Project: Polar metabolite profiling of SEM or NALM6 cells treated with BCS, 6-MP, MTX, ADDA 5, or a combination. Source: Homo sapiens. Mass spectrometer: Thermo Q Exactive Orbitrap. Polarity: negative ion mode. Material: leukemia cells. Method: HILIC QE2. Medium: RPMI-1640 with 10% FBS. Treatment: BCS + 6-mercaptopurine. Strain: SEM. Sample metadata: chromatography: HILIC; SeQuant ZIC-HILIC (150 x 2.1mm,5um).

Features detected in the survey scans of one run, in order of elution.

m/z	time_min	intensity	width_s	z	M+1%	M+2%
122.026	8.15	2.9e5	22	-	-	-
166.055	8.15	2.7e5	6	-	-	-
204.052	8.15	2.2e5	7	-	-	-
411.090	8.15	1.7e5	10	-	-	-
76.970	8.18	2.4e5	16	-	-	-
212.057	8.18	1.9e5	23	-	-	-
372.073	8.20	4.4e5	9	-	-	-
373.070	8.20	1.8e6	9	1	17	4
367.069	8.20	6.9e5	10	-	-	-
246.062	8.20	5.6e5	11	-	-	-
219.052	8.20	4.4e5	16	-	-	-
349.014	8.20	3.7e5	13	-	-	-
163.081	8.20	2.9e5	9	-	-	-
275.002	8.20	2.8e5	25	-	-	-
163.016	8.20	2.6e5	9	-	-	-
415.100	8.20	2.4e5	10	-	-	-
165.068	8.20	2.3e5	9	-	-	-
125.026	8.20	2.2e5	13	-	-	-
185.113	8.20	2.0e5	10	-	-	-
413.084	8.20	1.8e5	12	-	-	-
204.016	8.20	1.6e5	10	-	-	-
393.079	8.22	3.3e5	11	-	-	-
387.067	8.22	1.8e5	7	-	-	-
133.016	8.23	2.0e6	12	-	-	-
365.084	8.23	1.2e6	10	1	18	-
109.042	8.23	1.1e6	12	-	-	-
71.014	8.23	7.4e5	12	-	-	-
157.063	8.23	6.6e5	12	-	-	-
353.009	8.23	6.2e5	16	-	-	-
153.032	8.23	4.4e5	15	-	-	-
181.073	8.23	4.3e5	12	-	-	-
305.024	8.23	4.1e5	8	-	-	-
121.042	8.23	3.8e5	13	-	-	-
258.023	8.23	3.5e5	12	-	-	-
162.970	8.23	3.3e5	10	-	-	-
315.034	8.23	2.0e5	26	-	-	-
202.050	8.23	1.7e5	10	-	-	-
115.078	8.23	1.7e5	19	-	-	-
328.014	8.23	1.7e5	9	-	-	-
375.086	8.25	3.4e5	7	-	-	-
195.052	8.25	1.9e6	15	-	-	-
345.075	8.25	5.9e5	9	-	-	-
141.021	8.25	3.8e5	23	-	-	-
218.031	8.25	2.5e5	15	-	-	-
170.011	8.25	2.4e5	15	-	-	-
377.035	8.25	2.1e5	13	-	-	-
273.062	8.25	1.8e5	14	-	-	-
350.976	8.25	1.8e5	4	-	-	-
114.021	8.25	1.7e5	13	-	-	-
294.083	8.25	1.7e5	13	-	-	-
139.053	8.25	1.6e5	13	-	-	-
383.065	8.27	1.7e5	23	-	-	-
198.991	8.28	1.7e6	25	-	-	-
199.983	8.28	1.1e6	23	-	-	-
163.082	8.28	5.3e5	7	-	-	-
118.053	8.28	3.2e5	10	-	-	-
418.996	8.28	3.1e5	15	-	-	-
103.032	8.28	2.9e5	12	-	-	-
262.018	8.28	2.8e5	8	-	-	-
174.014	8.28	2.7e5	15	-	-	-
160.026	8.28	2.6e5	10	-	-	-
249.043	8.28	2.5e5	18	-	-	-
176.057	8.28	2.4e5	10	-	-	-
73.029	8.28	2.0e5	16	-	-	-
108.005	8.28	2.0e5	23	-	-	-
293.069	8.30	5.2e5	9	1	13	-
339.074	8.30	2.2e6	9	1	12	4
355.052	8.30	8.3e5	29	-	-	-
338.078	8.30	5.7e5	8	-	-	-
371.029	8.30	3.5e5	12	-	-	-
113.026	8.30	3.2e5	15	-	-	-
318.084	8.30	3.0e5	21	-	-	-
515.035	8.30	3.0e5	13	1	37	-
96.970	8.30	2.9e5	6	-	-	-
428.095	8.30	2.6e5	18	-	-	-
219.176	8.30	2.5e5	13	-	-	-
203.038	8.30	2.1e5	12	-	-	-
394.009	8.30	1.7e5	14	-	-	-
196.055	8.30	1.7e5	10	-	-	-
487.040	8.32	5.5e5	9	-	-	-
101.025	8.33	2.3e6	16	-	-	-
117.021	8.33	2.0e6	13	-	-	-
89.024	8.33	1.8e6	18	-	-	-
71.014	8.33	1.5e6	10	-	-	-
313.024	8.33	1.3e6	9	1	11	-
349.039	8.33	1.3e6	16	-	-	-
329.073	8.33	7.1e5	12	-	-	-
105.009	8.33	6.4e5	7	-	-	-
83.014	8.33	4.7e5	16	-	-	-
343.034	8.33	3.6e5	9	-	-	-
101.005	8.33	3.2e5	10	-	-	-
287.041	8.33	2.3e5	5	-	-	-
353.019	8.33	2.1e5	10	-	-	-
351.003	8.33	2.1e5	19	-	-	-
342.980	8.33	1.9e5	13	-	-	-
256.237	8.33	1.8e5	16	-	-	-
606.976	8.33	1.7e5	3	-	-	-
316.991	8.35	2.4e6	12	1	11	15
459.045	8.35	3.8e5	9	-	-	-
263.058	8.35	2.4e6	13	1	10	-
341.019	8.35	2.0e6	12	1	12	-
291.084	8.35	1.4e6	16	-	-	-
281.057	8.35	1.1e6	10	1	8	-
321.046	8.35	8.1e5	23	-	-	-
664.120	8.35	6.4e5	12	1	38	-
202.037	8.35	5.4e5	26	-	-	-
295.013	8.35	3.5e5	9	-	-	-
351.055	8.35	3.2e5	10	-	-	-
533.007	8.35	2.7e5	9	-	-	-
337.088	8.35	1.9e5	15	-	-	-
151.995	8.35	1.7e5	21	-	-	-
262.062	8.37	6.0e5	11	-	-	-
155.002	8.37	4.7e5	13	-	-	-
185.970	8.37	4.2e5	21	-	-	-
273.073	8.37	3.9e5	11	-	-	-
357.058	8.40	7.3e5	11	-	-	-
382.966	8.40	4.8e5	9	1	17	-
293.051	8.40	4.6e5	19	-	-	-
279.037	8.40	4.0e5	12	-	-	-
135.041	8.40	3.7e5	10	-	-	-
165.068	8.40	3.5e5	7	-	-	-
247.027	8.40	2.7e5	13	-	-	-
307.067	8.40	2.5e5	6	-	-	-
279.041	8.40	2.3e5	6	-	-	-
292.087	8.40	2.1e5	15	-	-	-
461.106	8.42	1.7e5	9	1	15	-
160.993	8.42	2.1e6	18	-	-	-
135.072	8.42	8.4e5	10	-	-	-
163.032	8.42	4.6e5	6	-	-	-
210.984	8.42	3.0e5	9	-	-	-
307.030	8.42	2.6e5	4	-	-	-
130.982	8.42	2.5e5	12	-	-	-
356.110	8.42	2.5e5	20	-	-	-
330.047	8.42	2.4e5	9	-	-	-
174.014	8.42	2.3e5	7	-	-	-
122.993	8.42	2.2e5	7	-	-	-
310.998	8.42	2.2e5	9	-	-	-
367.069	8.42	2.0e5	6	-	-	-
351.094	8.42	1.9e5	6	-	-	-
325.059	8.42	1.6e5	6	-	-	-
94.981	8.45	1.4e6	12	-	-	-
189.041	8.45	5.1e5	16	-	-	-
380.986	8.45	3.3e5	10	-	-	-
185.010	8.45	3.2e5	10	-	-	-
215.068	8.45	2.5e5	15	-	-	-
189.053	8.45	2.1e5	6	-	-	-
124.990	8.45	1.9e5	25	-	-	-
281.051	8.47	2.7e6	6	-	-	-
174.042	8.47	1.1e6	18	-	-	-
348.058	8.47	1.1e6	12	1	15	-
263.041	8.47	8.1e5	11	1	15	-
230.067	8.47	6.8e5	13	1	12	-
259.057	8.47	4.6e5	11	-	-	-
156.031	8.47	3.7e5	16	-	-	-
102.020	8.47	2.7e5	7	-	-	-
110.026	8.47	2.1e5	7	-	-	-
91.022	8.47	2.1e5	7	-	-	-
245.078	8.47	1.9e5	7	-	-	-
172.026	8.47	1.8e5	6	-	-	-
352.070	8.47	1.8e5	19	-	-	-
317.052	8.47	1.7e5	7	-	-	-
330.021	8.47	1.7e5	4	-	-	-
347.063	8.49	2.8e5	7	-	-	-
88.004	8.50	1.8e6	16	-	-	-
88.040	8.50	1.7e6	10	-	-	-
262.057	8.50	1.4e6	9	-	-	-
353.054	8.50	8.8e5	23	1	13	-
83.014	8.50	6.3e5	9	-	-	-
200.021	8.50	5.3e5	21	-	-	-
118.016	8.50	4.6e5	10	-	-	-
292.068	8.50	4.4e5	32	-	-	-
311.062	8.50	3.5e5	8	-	-	-
128.000	8.50	3.1e5	10	-	-	-
158.995	8.50	3.0e5	12	-	-	-
88.988	8.50	2.8e5	9	-	-	-
113.026	8.50	2.4e5	10	-	-	-
228.010	8.50	2.2e5	7	-	-	-
322.981	8.50	2.0e5	4	-	-	-
261.073	8.50	1.8e5	13	-	-	-
305.033	8.50	1.7e5	15	-	-	-
334.058	8.52	2.8e5	11	-	-	-
350.054	8.52	2.3e5	10	-	-	-
285.049	8.52	2.1e5	7	-	-	-
323.043	8.52	8.6e5	7	1	5	-
286.057	8.52	7.0e5	10	-	-	-
218.031	8.52	3.5e5	10	-	-	-
331.068	8.52	3.5e5	7	-	-	-
352.057	8.52	3.0e5	6	-	-	-
380.053	8.52	2.6e5	7	-	-	-
318.064	8.52	2.1e5	4	-	-	-
347.043	8.52	1.9e5	9	-	-	-
305.016	8.52	1.8e5	7	-	-	-
352.089	8.52	1.7e5	6	-	-	-
351.038	8.54	8.5e5	6	1	9	-
288.041	8.54	8.4e5	6	-	-	-
381.049	8.54	7.8e5	7	1	17	-
316.036	8.54	6.4e5	7	-	-	-
362.054	8.54	6.0e5	5	-	-	-
380.065	8.54	3.6e5	6	-	-	-
160.026	8.55	8.7e5	16	-	-	-
